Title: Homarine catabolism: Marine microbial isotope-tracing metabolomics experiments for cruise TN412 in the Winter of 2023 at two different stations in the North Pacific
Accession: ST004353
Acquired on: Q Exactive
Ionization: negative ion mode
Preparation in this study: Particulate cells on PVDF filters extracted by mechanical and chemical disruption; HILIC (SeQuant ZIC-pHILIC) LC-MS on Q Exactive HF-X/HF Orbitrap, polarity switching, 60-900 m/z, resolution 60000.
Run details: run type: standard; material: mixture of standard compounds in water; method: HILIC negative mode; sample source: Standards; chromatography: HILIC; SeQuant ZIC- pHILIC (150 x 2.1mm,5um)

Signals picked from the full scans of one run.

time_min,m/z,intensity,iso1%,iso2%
4.29,98.035,1.1e5,-,-
4.29,158.072,1.1e5,-,-
4.29,114.019,1.0e5,-,-
4.29,203.093,1.0e5,-,-
4.29,155.036,7.4e4,-,-
4.29,137.071,6.1e4,-,-
4.29,115.050,5.5e4,-,-
4.31,72.008,4.7e4,-,-
4.32,117.928,4.8e4,-,-
4.32,559.815,4.5e4,-,-
4.34,117.045,8.7e4,-,-
4.34,272.922,4.2e4,-,-
4.36,175.062,2.9e5,-,-
4.36,108.056,2.7e5,-,-
4.36,61.002,2.1e5,-,-
4.36,202.073,1.8e5,-,-
4.36,164.082,1.5e5,-,-
4.36,216.089,1.5e5,-,-
4.36,133.040,1.5e5,-,-
4.36,210.078,1.4e5,-,-
4.36,225.089,1.4e5,-,-
4.36,156.056,1.4e5,-,-
4.36,148.062,1.2e5,-,-
4.36,95.060,1.0e5,-,-
4.36,115.029,9.7e4,-,-
4.36,119.035,8.7e4,-,-
4.36,151.062,8.5e4,-,-
4.36,211.074,8.3e4,-,-
4.36,199.073,8.2e4,-,-
4.36,237.089,7.6e4,-,-
4.36,125.071,6.4e4,-,-
4.36,189.089,5.2e4,-,-
4.36,126.066,5.2e4,-,-
4.36,182.047,5.0e4,-,-
4.36,180.077,4.4e4,-,-
4.36,71.013,3.9e4,-,-
4.37,171.067,4.9e5,11,-
4.37,186.078,4.1e5,-,-
4.37,96.056,3.3e5,-,-
4.37,146.071,3.2e5,-,-
